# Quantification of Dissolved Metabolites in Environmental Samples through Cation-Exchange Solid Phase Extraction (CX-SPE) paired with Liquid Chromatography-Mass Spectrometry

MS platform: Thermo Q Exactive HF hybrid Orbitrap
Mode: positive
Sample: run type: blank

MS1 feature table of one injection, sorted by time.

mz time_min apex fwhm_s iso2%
128.071 3.30 2.1e4 29 -
406.056 3.30 2.0e4 31 -
105.070 3.30 2.0e4 9 -
108.081 3.30 2.0e4 8 -
445.667 3.30 1.6e4 11 -
200.128 3.30 1.6e4 14 -
399.347 3.31 2.4e4 98 -
85.040 3.31 2.2e4 9 -
137.082 3.31 1.6e4 6 -
304.176 3.31 1.5e4 7 -
252.138 3.33 2.5e4 29 -
255.112 3.34 3.2e4 12 -
318.300 3.34 2.0e4 28 -
259.166 3.34 1.5e4 8 -
382.201 3.36 1.9e4 10 -
383.134 3.36 1.9e4 13 -
401.207 3.36 1.6e4 11 -
162.103 3.38 3.6e4 116 -
96.058 3.38 2.2e4 31 -
100.040 3.38 1.7e4 8 -
164.118 3.38 1.6e4 7 -
171.055 3.39 2.6e4 19 -
355.102 3.39 2.1e4 109 -
524.216 3.39 1.9e4 8 -
258.243 3.39 1.7e4 10 -
121.076 3.39 1.7e4 20 -
474.145 3.41 2.3e4 18 -
299.160 3.41 2.1e4 27 -
155.081 3.41 2.0e4 23 -
164.107 3.41 2.0e4 5 -
152.107 3.41 1.8e4 11 -
140.143 3.41 1.7e4 6 -
190.097 3.41 1.6e4 9 -
141.114 3.41 1.6e4 6 -
211.295 3.42 2.0e4 5 -
352.321 3.42 1.8e4 18 -
339.921 3.42 1.6e4 8 -
111.081 3.42 1.6e4 16 -
209.154 3.47 3.5e4 256 -
244.264 3.47 2.0e4 19 -
215.103 3.47 2.0e4 35 -
358.234 3.47 1.8e4 8 -
108.081 3.47 1.7e4 11 -
708.512 3.49 1.8e4 10 -
316.175 3.49 1.7e4 15 -
191.018 3.49 1.7e4 11 -
135.102 3.49 1.6e4 9 -
212.164 3.49 1.4e4 8 -
150.113 3.50 3.2e4 28 -
371.229 3.50 2.2e4 17 -
102.055 3.50 1.9e4 7 -
247.166 3.50 1.8e4 13 -
300.202 3.50 1.6e4 8 -
130.006 3.52 1.1e5 14 -
203.139 3.52 3.0e4 25 -
167.118 3.52 2.1e4 20 -
340.123 3.52 2.1e4 22 -
245.095 3.52 1.8e4 20 -
370.234 3.52 1.7e4 7 -
121.051 3.52 1.6e4 12 -
147.055 3.53 9.3e4 23 -
155.087 3.53 2.1e4 13 -
170.078 3.53 2.1e4 11 -
140.118 3.53 2.0e4 26 -
179.126 3.53 1.9e4 10 -
209.013 3.53 1.8e4 7 -
228.215 3.53 1.6e4 9 -
132.003 3.55 4.0e4 15 -
97.084 3.55 3.2e4 24 -
151.061 3.55 2.7e4 16 -
152.071 3.55 2.1e4 21 -
101.079 3.55 1.9e4 11 -
154.077 3.56 1.2e5 21 -
105.045 3.56 1.1e5 5 -
479.118 3.56 1.0e5 22 -
125.079 3.56 5.6e4 20 -
114.066 3.56 2.6e4 70 -
302.138 3.56 2.4e4 12 -
164.107 3.56 2.3e4 21 -
227.183 3.56 2.2e4 29 -
146.060 3.56 2.1e4 12 -
461.139 3.56 2.0e4 9 -
308.197 3.56 1.9e4 12 -
178.986 3.56 1.8e4 14 -
536.165 3.56 1.8e4 43 -
432.017 3.56 1.8e4 7 -
94.053 3.56 1.6e4 8 -
163.050 3.56 1.6e4 20 -
185.129 3.56 1.5e4 9 -
170.100 3.58 1.2e5 27 -
467.147 3.58 2.2e4 53 -
381.109 3.58 2.1e4 45 -
246.134 3.58 1.7e4 7 -
695.144 3.58 1.7e4 23 -
294.134 3.58 1.4e4 8 -
257.153 3.61 7.0e4 6 -
506.205 3.61 2.2e4 27 -
136.971 3.61 2.1e4 34 -
161.096 3.61 2.0e4 39 -
354.336 3.61 2.0e4 12 -
474.145 3.61 1.9e4 13 -
717.127 3.61 1.9e4 7 -
82.053 3.61 1.6e4 6 -
216.124 3.63 1.5e4 7 -
436.342 3.64 2.0e4 23 -
383.134 3.64 1.8e4 9 -
112.062 3.66 3.2e4 34 -
126.077 3.66 3.0e4 15 -
410.183 3.66 2.3e4 7 -
134.097 3.66 2.1e4 41 -
170.027 3.66 2.0e4 22 -
212.900 3.66 1.7e4 25 -
445.667 3.66 1.7e4 13 -
140.143 3.66 1.4e4 7 -
172.091 3.67 1.2e5 18 -
151.033 3.67 2.5e4 45 -
227.269 3.67 2.3e4 27 -
144.081 3.67 2.2e4 20 -
106.065 3.67 2.1e4 18 -
78.956 3.67 2.1e4 37 -
149.060 3.67 2.1e4 9 -
100.087 3.67 2.1e4 35 -
141.066 3.67 1.8e4 20 -
422.202 3.67 1.6e4 6 -
154.080 3.69 9.5e4 18 -
135.055 3.69 3.2e4 15 -
61.061 3.69 2.0e4 35 -
156.081 3.69 1.6e4 6 -
289.249 3.69 1.6e4 8 -
173.100 3.70 6.5e4 8 -
314.179 3.70 2.8e4 183 -
358.234 3.70 2.2e4 11 -
194.129 3.70 2.0e4 13 -
94.053 3.70 1.8e4 10 -
452.321 3.70 1.8e4 8 -
403.234 3.70 1.6e4 11 -
158.096 3.72 2.8e4 291 -
89.060 3.72 2.1e4 8 -
200.071 3.74 6.3e4 25 -
179.064 3.74 2.7e4 47 -
164.136 3.74 2.5e4 65 -
109.102 3.74 2.2e4 25 -
164.118 3.74 1.8e4 12 -
135.067 3.74 1.6e4 4 -
410.374 3.75 2.8e4 25 -
212.164 3.75 1.5e4 10 -
126.078 3.77 3.3e4 32 -
108.081 3.77 2.1e4 20 -
294.032 3.78 3.8e4 109 -
126.055 3.78 2.8e4 17 -
261.121 3.78 2.3e4 29 -
345.181 3.78 2.1e4 35 -
439.211 3.78 2.0e4 10 -
105.045 3.80 1.2e5 17 -
613.245 3.80 2.4e4 57 -
416.214 3.81 1.7e4 10 -
302.138 3.83 2.2e4 7 -
121.040 3.83 2.1e4 17 -
130.061 3.83 2.1e4 14 -
212.900 3.83 2.0e4 21 -
403.234 3.83 1.9e4 21 -
370.186 3.83 1.7e4 31 -
421.234 3.83 1.6e4 8 -
128.954 3.85 1.4e5 70 -
111.081 3.85 1.7e4 8 -
434.039 3.85 1.6e4 18 -
422.203 3.85 1.4e4 13 -
213.094 3.86 1.2e5 39 -
493.327 3.86 2.2e4 28 -
358.162 3.86 2.2e4 23 -
352.321 3.86 2.0e4 7 -
354.337 3.86 1.9e4 14 -
335.978 3.86 1.8e4 10 -
102.055 3.88 3.4e4 24 -
436.342 3.88 2.1e4 7 -
115.123 3.88 1.8e4 37 -
132.102 3.89 6.6e4 9 -
144.927 3.89 2.7e4 57 -
177.113 3.89 2.1e4 42 -
261.160 3.89 2.0e4 8 -
209.129 3.89 1.9e4 36 -
172.097 3.89 1.9e4 8 -
119.086 3.89 1.8e4 16 -
216.124 3.89 1.6e4 23 -
97.040 3.91 1.2e5 13 -
139.050 3.91 7.9e4 72 -
315.301 3.91 4.2e4 16 -
169.097 3.91 3.2e4 92 -
540.535 3.91 2.4e4 68 -
210.185 3.91 2.3e4 35 -
258.279 3.91 2.2e4 6 -
371.229 3.91 2.2e4 30 -
165.139 3.91 1.9e4 18 -
227.263 3.91 1.8e4 9 -
173.092 3.91 1.6e4 8 -
230.118 3.91 1.4e4 9 -
230.248 3.92 1.0e5 19 -
258.170 3.92 3.9e4 7 -
164.038 3.92 3.1e4 23 -
149.060 3.92 1.8e4 8 -
115.095 3.92 1.7e4 7 -
283.165 3.92 1.7e4 11 -
289.176 3.92 1.6e4 21 -
269.035 3.94 9.3e4 195 -
98.060 3.94 8.6e4 22 -
145.097 3.94 4.0e4 23 -
275.277 3.94 3.6e4 312 -
340.123 3.94 2.8e4 34 -
680.480 3.94 2.8e4 269 -
411.260 3.94 2.5e4 41 -
86.097 3.94 2.2e4 20 -
298.176 3.94 2.0e4 70 -
218.211 3.94 2.0e4 29 -
217.089 3.94 1.9e4 24 -
280.169 3.94 1.6e4 8 -
226.211 3.94 1.5e4 11 -
128.071 3.96 3.4e4 40 -
366.211 3.96 2.8e4 73 -
424.104 3.96 2.2e4 17 -
370.233 3.96 1.9e4 20 -
101.079 3.96 1.7e4 9 -
103.087 3.97 7.9e4 4 -
281.150 3.97 2.0e4 19 -
111.044 3.97 1.9e4 10 -
193.159 3.97 1.8e4 5 -
82.049 3.97 1.7e4 13 -
140.107 3.99 2.4e4 65 -
152.118 3.99 1.6e4 17 -
244.264 4.00 2.9e4 31 -
406.056 4.00 2.2e4 70 -
89.060 4.00 2.1e4 78 -
174.112 4.00 1.6e4 13 -
136.039 4.02 2.4e4 9 -
127.050 4.02 2.0e4 45 -
695.144 4.02 2.0e4 24 -
164.118 4.02 1.9e4 14 -
288.144 4.02 1.8e4 19 -
289.249 4.02 1.7e4 8 -
172.097 4.03 2.4e4 15 -
302.138 4.03 2.1e4 25 -
493.327 4.03 1.9e4 6 -
130.061 4.03 1.9e4 7 -
96.058 4.03 1.9e4 19 -
220.169 4.03 1.7e4 5 -
185.129 4.03 1.7e4 8 -
708.512 4.03 1.7e4 8 -
251.054 4.05 2.7e4 60 -
82.945 4.05 2.6e4 107 -
154.097 4.05 2.6e4 74 -
268.155 4.05 2.4e4 95 -
217.107 4.05 2.3e4 36 -
261.121 4.05 2.0e4 29 -
158.118 4.05 1.8e4 12 -
246.134 4.05 1.7e4 8 -
161.005 4.06 2.9e4 14 -
155.087 4.06 2.2e4 19 -
406.204 4.06 2.2e4 31 -
88.022 4.08 2.1e4 16 -
78.956 4.10 2.0e4 43 -
175.098 4.11 2.3e4 66 -
111.064 4.13 2.3e4 17 -
164.136 4.13 2.1e4 10 -
141.102 4.13 2.1e4 44 -
147.984 4.13 2.0e4 23 -
179.118 4.13 1.9e4 28 -
436.343 4.14 2.3e4 15 -
121.076 4.14 2.2e4 18 -
178.986 4.14 1.8e4 12 -
382.201 4.14 1.8e4 17 -
445.383 4.16 5.0e4 381 -
312.276 4.16 4.7e4 290 -
717.127 4.16 2.1e4 22 -
257.152 4.18 7.6e4 10 -
194.129 4.18 2.0e4 33 -
289.176 4.18 1.8e4 8 -
316.175 4.18 1.7e4 13 -
240.233 4.18 1.4e4 7 -
136.971 4.19 2.1e4 35 -
358.234 4.19 1.8e4 35 -
152.071 4.19 1.7e4 10 -
67.030 4.21 2.2e4 9 -
162.055 4.22 4.4e4 17 -
163.050 4.22 3.4e4 24 -
146.081 4.22 3.1e4 27 -
151.012 4.22 2.5e4 25 -
155.087 4.22 2.1e4 33 -
141.066 4.22 2.1e4 34 -
500.922 4.22 2.0e4 23 -
152.107 4.22 1.8e4 9 -
190.097 4.22 1.4e4 10 -
474.145 4.24 2.9e4 29 -
536.165 4.24 2.0e4 24 -
258.243 4.24 1.9e4 15 -
180.113 4.24 1.9e4 74 -
397.398 4.24 1.8e4 17 -
137.082 4.24 1.7e4 12 -
163.087 4.25 1.5e4 9 -
117.102 4.29 2.6e4 99 -
369.101 4.29 2.1e4 16 -
227.256 4.29 2.1e4 10 -
439.211 4.29 2.0e4 8 -
251.223 4.29 1.9e4 8 -
335.158 4.29 1.7e4 7 -
590.064 4.30 4.6e4 60 -
410.183 4.30 2.1e4 18 -
318.300 4.30 2.0e4 51 -
165.139 4.30 1.6e4 12 -
445.667 4.32 2.2e4 18 -
164.107 4.32 2.0e4 32 -
158.118 4.32 1.9e4 5 -
294.134 4.32 1.7e4 28 -
344.299 4.32 1.5e4 9 -
506.039 4.33 3.0e4 126 -
493.327 4.33 2.0e4 15 -
467.147 4.33 2.0e4 30 -
105.034 4.33 2.0e4 26 -
106.065 4.33 1.9e4 6 -
100.051 4.33 1.6e4 11 -
170.096 4.33 1.4e4 11 -
155.082 4.35 2.8e4 41 -
119.086 4.35 2.3e4 23 -
506.206 4.35 2.3e4 19 -
297.192 4.35 2.1e4 7 -
281.150 4.35 1.9e4 34 -
153.066 4.35 1.9e4 26 -
94.053 4.35 1.7e4 12 -
152.118 4.35 1.6e4 7 -
100.040 4.35 1.4e4 13 -
420.121 4.36 1.0e5 101 -
461.139 4.36 2.8e4 60 -
512.504 4.36 2.7e4 133 -
261.160 4.36 2.0e4 7 -
345.181 4.36 2.0e4 25 -
96.058 4.36 1.7e4 35 -
158.081 4.38 2.7e4 44 -
212.900 4.38 2.2e4 39 -
452.321 4.38 1.9e4 18 -
164.118 4.38 1.6e4 16 -
505.120 4.39 2.8e4 95 -
141.113 4.39 2.3e4 27 -
178.986 4.39 2.1e4 36 -
217.089 4.39 1.9e4 10 -
368.600 4.39 1.9e4 5 -
289.248 4.39 1.8e4 13 -
370.186 4.39 1.5e4 23 -
105.045 4.41 1.2e5 39 -
406.204 4.41 2.0e4 10 -
140.959 4.41 2.0e4 4 -
182.190 4.41 1.9e4 27 -
312.041 4.41 1.7e4 18 -
82.049 4.41 1.6e4 7 -
241.003 4.41 1.5e4 9 -
126.077 4.43 3.5e4 23 -
140.118 4.43 2.7e4 67 -
143.118 4.43 2.4e4 62 -
247.166 4.43 2.3e4 45 -
132.056 4.43 2.3e4 47 -
358.162 4.43 1.8e4 14 -
127.050 4.43 1.7e4 10 -
150.055 4.43 1.6e4 8 -
141.102 4.44 1.8e4 28 -
135.067 4.44 1.7e4 18 -
167.118 4.44 1.7e4 28 -
164.136 4.46 1.8e4 17 -
245.079 4.47 2.2e4 101 -
663.453 4.47 2.2e4 92 -
249.123 4.47 2.1e4 44 -
164.093 4.47 2.0e4 7 -
210.185 4.47 1.8e4 26 -
145.097 4.47 1.7e4 6 -
179.126 4.47 1.6e4 8 -
85.040 4.47 1.6e4 10 -
88.022 4.49 1.5e4 13 -
369.101 4.50 2.2e4 21 -
354.336 4.52 3.6e4 5 -
352.321 4.52 2.2e4 20 -
421.233 4.52 1.9e4 8 -
121.076 4.54 2.1e4 12 -
149.060 4.54 1.7e4 16 -
105.045 4.55 1.2e5 6 -
101.108 4.55 2.8e4 45 -
216.066 4.55 2.5e4 53 -
182.190 4.55 2.1e4 7 -
108.081 4.55 2.0e4 34 -
227.252 4.55 1.9e4 7 -
115.123 4.57 1.6e4 15 -
405.135 4.60 2.7e4 20 -
550.709 4.60 2.3e4 26 -
406.203 4.60 2.2e4 14 -
226.211 4.60 1.9e4 21 -
198.112 4.60 1.9e4 19 -
181.109 4.60 1.8e4 9 -
194.129 4.60 1.7e4 8 -
410.183 4.60 1.7e4 5 -
251.223 4.60 1.4e4 8 -
234.185 4.65 2.4e4 22 -
215.103 4.65 2.0e4 36 -
146.118 4.65 1.7e4 12 -
308.197 4.65 1.7e4 9 -
179.118 4.66 2.5e4 67 -
